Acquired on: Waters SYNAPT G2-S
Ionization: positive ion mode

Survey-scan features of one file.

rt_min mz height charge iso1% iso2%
0.32 171.150 2.9e2 - - -
0.37 141.959 5.3e2 - - -
0.41 129.139 3.1e3 - - -
0.43 308.218 2.3e3 - - -
0.43 470.271 2.1e3 - - -
0.44 143.042 5.7e3 - - -
0.44 100.036 1.5e3 - - -
0.46 126.973 3.1e3 - - -
0.46 251.160 1.5e3 - - -
0.46 127.974 1.1e3 - - -
0.48 273.144 2.3e3 - - -
0.48 310.168 1.6e3 - - -
0.49 347.121 4.3e3 - - -
0.49 189.160 3.5e3 - - -
0.53 395.096 1.4e3 - - -
0.55 225.123 5.9e3 - - -
0.55 160.097 3.9e3 - - -
0.55 689.210 3.2e3 - - -
0.55 157.061 1.4e3 - - -
0.55 114.092 6.1e2 - - -
0.57 110.071 5.4e3 - - -
0.57 132.066 4.3e3 - - -
0.57 129.102 4.0e3 - - -
0.57 248.113 3.8e3 - - -
0.57 152.082 3.7e3 - - -
0.57 156.077 3.0e3 - - -
0.57 125.071 2.9e3 - - -
0.57 102.055 2.3e3 - - -
0.57 453.125 1.5e3 - - -
0.57 147.113 1.3e3 - - -
0.57 277.090 1.1e3 - - -
0.57 244.165 5.7e2 - - -
0.59 206.102 3.4e3 - - -
0.59 187.108 3.3e3 - - -
0.59 245.113 3.0e3 - - -
0.59 204.087 2.6e3 - - -
0.59 260.113 2.3e3 - - -
0.59 293.080 2.2e3 - - -
0.59 239.139 2.2e3 - - -
0.59 200.092 2.2e3 - - -
0.59 218.102 2.2e3 - - -
0.59 250.093 2.1e3 - - -
0.59 351.176 1.8e3 - - -
0.59 228.098 1.4e3 - - -
0.59 393.100 1.4e3 - - -
0.59 184.060 1.3e3 - - -
0.59 247.129 1.3e3 - - -
0.59 176.128 1.2e3 - - -
0.59 112.076 1.1e3 - - -
0.59 278.124 1.0e3 - - -
0.59 291.128 9.6e2 - - -
0.59 109.076 9.1e2 - - -
0.59 197.053 7.3e2 - - -
0.59 174.076 7.1e2 - - -
0.59 363.067 5.8e2 - - -
0.59 335.096 5.4e2 - - -
0.59 246.097 5.2e2 - - -
0.61 148.097 5.9e3 - - -
0.61 287.141 5.3e3 - - -
0.61 158.081 5.1e3 - - -
0.61 110.060 4.9e3 - - -
0.61 231.170 4.9e3 - - -
0.61 150.078 4.6e3 - - -
0.61 353.112 3.7e3 - - -
0.61 194.092 3.3e3 - - -
0.61 176.092 3.0e3 - - -
0.61 104.071 3.0e3 - - -
0.61 183.113 2.5e3 - - -
0.61 162.022 2.4e3 - - -
0.61 333.162 2.3e3 - - -
0.61 291.155 2.3e3 - - -
0.61 211.107 2.2e3 - - -
0.61 186.077 2.0e3 - - -
0.61 216.097 1.9e3 - - -
0.61 324.096 1.5e3 - - -
0.61 254.069 1.2e3 - - -
0.61 175.119 1.2e3 - - -
0.61 286.091 1.0e3 - - -
0.61 227.064 9.9e2 - - -
0.61 140.082 8.9e2 - - -
0.61 288.119 7.1e2 - - -
0.61 228.085 6.6e2 - - -
0.61 271.128 6.2e2 - - -
0.61 303.165 6.1e2 - - -
0.61 690.214 5.3e2 - - -
0.61 159.077 5.1e2 - - -
0.61 203.103 4.8e2 - - -
0.61 236.059 3.6e2 - - -
0.63 130.123 4.7e3 - - -
0.63 172.061 4.3e3 - - -
0.63 268.946 3.9e3 - - -
0.63 252.972 2.9e3 - - -
0.63 261.144 2.9e3 - - -
0.63 121.040 2.6e3 - - -
0.63 194.043 2.2e3 - - -
0.63 867.236 1.1e3 - - -
0.63 292.152 8.9e2 - - -
0.63 140.017 5.7e2 - - -
0.63 146.045 4.1e2 - - -
0.64 167.093 5.9e3 - - -
0.64 165.102 5.1e3 - - -
0.64 186.022 4.8e3 - - -
0.64 250.038 4.2e3 - - -
0.64 204.033 1.8e3 - - -
0.64 313.052 1.8e3 - - -
0.64 273.156 1.1e3 - - -
0.64 232.028 9.5e2 - - -
0.64 301.041 8.2e2 - - -
0.64 126.022 7.1e2 - - -
0.64 222.043 6.6e2 - - -
0.64 128.035 3.3e2 - - -
0.66 210.060 5.4e3 - - -
0.66 154.098 4.2e3 - - -
0.66 341.047 3.3e3 - - -
0.66 195.076 2.3e3 - - -
0.66 258.097 1.8e3 - - -
0.66 129.018 1.7e3 - - -
0.66 458.129 1.1e3 - - -
0.66 325.113 7.8e2 - - -
0.66 973.321 5.1e2 - - -
0.68 361.171 5.3e3 - - -
0.68 391.026 3.8e3 - - -
0.68 101.060 3.5e3 - - -
0.68 429.079 2.2e3 - - -
0.68 238.073 2.1e3 - - -
0.68 122.081 1.9e3 - - -
0.68 256.092 1.7e3 - - -
0.68 214.071 1.5e3 - - -
0.68 413.104 1.1e3 - - -
0.68 513.123 1.1e3 - - -
0.68 314.084 1.0e3 - - -
0.68 241.082 8.7e2 - - -
0.69 155.045 6.2e3 - - -
0.69 104.071 6.2e3 - - -
0.69 321.116 5.6e3 - - -
0.69 179.045 5.4e3 - - -
0.69 337.090 4.9e3 - - -
0.69 223.108 4.5e3 1 12 -
0.69 157.097 3.8e3 - - -
0.69 154.086 3.5e3 - - -
0.69 313.106 3.4e3 - - -
0.69 245.077 3.2e3 - - -
0.69 269.074 2.9e3 - - -
0.69 507.061 2.7e3 - - -
0.69 305.134 2.4e3 - - -
0.69 154.050 2.1e3 - - -
0.69 156.078 2.0e3 - - -
0.69 175.119 1.9e3 - - -
0.69 151.050 1.8e3 - - -
0.69 491.087 1.8e3 - - -
0.69 111.056 1.8e3 - - -
0.69 294.118 1.7e3 - - -
0.69 167.082 1.7e3 - - -
0.69 180.088 1.5e3 - - -
0.69 394.073 1.4e3 - - -
0.69 289.175 1.2e3 - - -
0.69 232.118 1.1e3 - - -
0.69 181.060 9.7e2 - - -
0.69 198.037 9.5e2 - - -
0.69 148.040 8.3e2 - - -
0.69 274.092 6.4e2 - - -
0.71 302.086 5.7e3 - - -
0.71 258.108 5.3e3 - - -
0.71 330.118 5.3e3 - - -
0.71 142.087 5.0e3 - - -
0.71 168.066 4.9e3 - - -
0.71 112.051 4.8e3 - - -
0.71 351.159 4.6e3 - - -
0.71 331.161 4.0e3 - - -
0.71 203.139 4.0e3 - - -
0.71 140.071 3.9e3 - - -
0.71 124.039 3.6e3 - - -
0.71 244.118 3.5e3 - - -
0.71 172.097 3.5e3 - - -
0.71 348.070 3.4e3 - - -
0.71 276.109 2.6e3 - - -
0.71 216.123 2.5e3 - - -
0.71 156.102 2.4e3 - - -
0.71 112.112 2.4e3 - - -
0.71 152.071 2.4e3 - - -
0.71 206.102 2.3e3 - - -
0.71 280.139 1.7e3 - - -
0.71 190.107 1.7e3 - - -
0.71 274.105 1.6e3 - - -
0.71 128.107 1.6e3 - - -
0.71 332.157 1.5e3 - - -
0.71 242.114 1.4e3 - - -
0.71 163.061 1.2e3 - - -
0.71 185.129 9.8e2 - - -
0.71 234.133 9.6e2 - - -
0.71 244.093 8.9e2 - - -
0.71 302.135 8.7e2 - - -
0.71 239.102 8.2e2 - - -
0.71 315.156 8.1e2 - - -
0.71 108.044 5.2e2 - - -
0.71 111.044 4.0e2 - - -
0.71 232.082 3.6e2 - - -
0.73 155.082 6.2e3 - - -
0.73 424.181 5.3e3 - - -
0.73 364.063 5.3e3 - - -
0.73 138.055 4.9e3 - - -
0.73 290.124 4.0e3 - - -
0.73 442.191 3.0e3 - - -
0.73 409.074 2.6e3 - - -
0.73 186.113 2.3e3 - - -
0.73 381.117 2.2e3 - - -
0.73 393.100 2.2e3 - - -
0.73 291.155 1.6e3 - - -
0.73 319.161 1.3e3 - - -
0.73 137.060 1.3e3 - - -
0.73 226.070 1.3e3 - - -
0.73 272.113 1.3e3 - - -
0.73 127.087 1.3e3 - - -
0.73 171.149 1.3e3 - - -
0.73 112.087 1.0e3 - - -
0.73 203.102 7.8e2 - - -
0.73 359.192 7.1e2 - - -
0.73 134.061 6.3e2 - - -
0.73 271.130 5.2e2 - - -
0.73 251.069 4.8e2 - - -
0.73 268.129 4.4e2 - - -
0.73 164.036 4.3e2 - - -
0.75 207.113 5.7e3 - - -
0.75 144.066 4.2e3 - - -
0.75 112.040 2.7e3 - - -
0.75 314.037 2.6e3 - - -
0.75 208.063 2.3e3 - - -
0.75 102.056 2.0e3 - - -
0.75 275.070 1.7e3 - - -
0.75 360.139 1.4e3 - - -
0.75 140.035 1.4e3 - - -
0.75 156.088 1.4e3 - - -
0.75 406.182 9.9e2 - - -
0.75 353.084 8.3e2 - - -
0.75 253.081 5.3e2 - - -
0.76 367.074 5.1e3 - - -
0.76 122.060 3.8e3 - - -
0.76 160.097 3.3e3 - - -
0.76 144.114 3.0e3 - - -
0.76 179.118 2.8e3 - - -
0.76 196.072 2.8e3 - - -
0.76 162.059 2.6e3 - - -
0.76 289.055 2.5e3 - - -
0.76 533.219 2.4e3 - - -
0.76 215.139 2.2e3 - - -
0.76 246.109 1.7e3 - - -
0.76 124.076 1.5e3 - - -
0.76 146.081 1.4e3 - - -
0.76 225.089 1.2e3 - - -
0.76 307.095 8.3e2 - - -
0.76 404.998 7.4e2 - - -
0.76 214.107 6.3e2 - - -
0.76 153.066 5.9e2 - - -
0.76 139.003 5.5e2 - - -
0.76 256.117 5.1e2 - - -
0.78 113.024 5.6e3 - - -
0.78 210.113 5.1e3 - - -
0.78 126.055 4.9e3 - - -
0.78 224.091 3.0e3 - - -
0.78 127.061 1.9e3 - - -
0.78 242.102 1.5e3 - - -
0.78 231.145 1.4e3 - - -
0.78 244.129 1.2e3 - - -
0.78 292.140 1.1e3 - - -
0.78 162.076 7.6e2 - - -
0.78 167.118 7.3e2 - - -
0.80 517.095 4.4e3 - - -
0.80 316.102 3.0e3 - - -
0.80 115.087 2.9e3 - - -
0.80 201.088 2.8e3 - - -
0.80 218.114 2.5e3 - - -
0.80 220.129 1.7e3 - - -
0.80 183.076 1.6e3 - - -
0.80 135.005 1.4e3 - - -
0.80 104.071 1.3e3 - - -
0.80 157.097 1.0e3 - - -
0.80 279.096 8.6e2 - - -
0.80 303.119 8.3e2 - - -
0.80 140.118 8.1e2 - - -
0.80 194.092 6.7e2 - - -
0.80 177.033 5.3e2 - - -
0.81 158.129 4.9e3 - - -
0.81 459.090 4.1e3 - - -
0.81 227.102 3.5e3 - - -
0.81 443.115 3.2e3 - - -
0.81 430.198 3.1e3 - - -
0.81 122.024 3.0e3 - - -
0.81 370.074 3.0e3 - - -
0.81 240.134 2.9e3 - - -
0.81 171.113 2.5e3 - - -
0.81 180.088 2.5e3 - - -
0.81 227.091 1.9e3 - - -
0.81 135.029 1.9e3 - - -
0.81 199.108 1.9e3 - - -
0.81 245.114 1.2e3 - - -
0.81 216.087 9.6e2 - - -
0.81 177.055 8.6e2 - - -
0.81 148.061 8.5e2 - - -
0.81 136.040 7.2e2 - - -
0.81 254.088 6.6e2 - - -
0.81 270.095 5.0e2 - - -
0.81 230.101 4.5e2 - - -
0.84 230.114 5.7e3 - - -
0.84 217.119 4.6e3 - - -
0.84 166.050 3.1e3 - - -
0.84 275.160 2.8e3 - - -
0.84 295.129 2.6e3 - - -
0.84 313.139 2.6e3 - - -
0.84 326.089 1.9e3 - - -
0.84 306.155 1.6e3 - - -
0.84 203.049 1.4e3 - - -
0.84 185.129 1.4e3 - - -
0.84 327.032 1.3e3 - - -
0.84 210.077 1.3e3 - - -
0.84 212.092 1.2e3 - - -
0.84 228.070 1.1e3 - - -
0.84 199.021 1.0e3 - - -
0.84 264.090 8.8e2 - - -
0.84 290.069 7.2e2 - - -
0.84 387.199 6.4e2 - - -
0.84 300.119 6.1e2 - - -
0.86 167.071 5.6e3 - - -
0.86 383.095 5.6e3 - - -
0.86 326.123 4.7e3 - - -
0.86 256.081 4.3e3 - - -
0.86 180.052 4.3e3 - - -
0.86 184.060 3.8e3 - - -
0.86 617.241 2.6e3 - - -
0.86 198.088 2.1e3 - - -
0.86 378.138 2.1e3 - - -
0.86 253.118 1.6e3 - - -
0.86 149.061 1.1e3 - - -
0.86 305.127 1.0e3 - - -
0.86 198.112 8.4e2 - - -
0.86 308.114 7.0e2 - - -
0.86 342.071 5.5e2 - - -
0.86 245.124 5.1e2 - - -
0.86 192.067 4.8e2 - - -
0.88 156.066 6.0e3 - - -
0.88 147.044 5.6e3 - - -
0.88 164.057 5.0e3 - - -
0.88 233.113 3.8e3 - - -
0.88 220.083 3.8e3 - - -
0.88 100.076 3.0e3 - - -
0.88 354.079 2.2e3 - - -
0.88 437.129 1.2e3 - - -
0.88 255.096 1.1e3 - - -
0.88 332.097 1.0e3 - - -
0.88 366.140 1.0e3 - - -
0.88 194.068 1.0e3 - - -
0.88 178.049 8.9e2 - - -
0.88 209.128 7.9e2 - - -
0.88 148.075 4.6e2 - - -
0.89 180.102 4.1e3 - - -
0.89 197.092 3.2e3 - - -
0.89 214.119 3.1e3 - - -
0.89 343.161 2.7e3 - - -
0.89 347.155 2.5e3 - - -
0.89 225.085 2.4e3 - - -
0.89 170.045 2.3e3 - - -
0.89 156.981 2.2e3 - - -
0.89 226.108 2.1e3 - - -
0.89 169.061 2.1e3 - - -
0.89 284.025 2.0e3 - - -
0.89 227.139 1.9e3 - - -
0.89 124.040 1.8e3 - - -
0.89 220.062 1.7e3 - - -
0.89 143.082 1.7e3 - - -
0.89 210.037 1.6e3 - - -
0.89 319.150 1.5e3 - - -
0.89 200.128 1.5e3 - - -
0.89 201.124 1.2e3 - - -
0.89 400.080 1.1e3 - - -
0.89 118.087 1.0e3 - - -
0.89 359.156 9.8e2 - - -
0.89 161.071 7.8e2 - - -
0.89 201.036 5.5e2 - - -
0.89 272.069 4.3e2 - - -
0.91 398.068 3.6e3 - - -
0.91 122.027 3.4e3 - - -
0.91 329.145 3.2e3 - - -
0.91 338.086 3.0e3 - - -
0.91 143.034 1.9e3 - - -
0.91 223.021 1.9e3 - - -
0.91 356.098 1.9e3 - - -
0.91 134.082 1.8e3 - - -
0.91 162.022 1.5e3 - - -
0.91 212.103 1.3e3 - - -
0.91 195.026 1.1e3 - - -
0.91 250.038 1.0e3 - - -
0.91 259.030 1.0e3 - - -
0.91 227.067 7.5e2 - - -
0.91 559.234 6.5e2 - - -
0.91 237.123 3.1e2 - - -
0.93 269.111 5.5e3 - - -
0.93 187.108 5.1e3 - - -
0.93 191.037 4.4e3 - - -
0.93 286.140 3.6e3 - - -
0.93 169.098 3.4e3 - - -
0.93 208.063 3.2e3 - - -
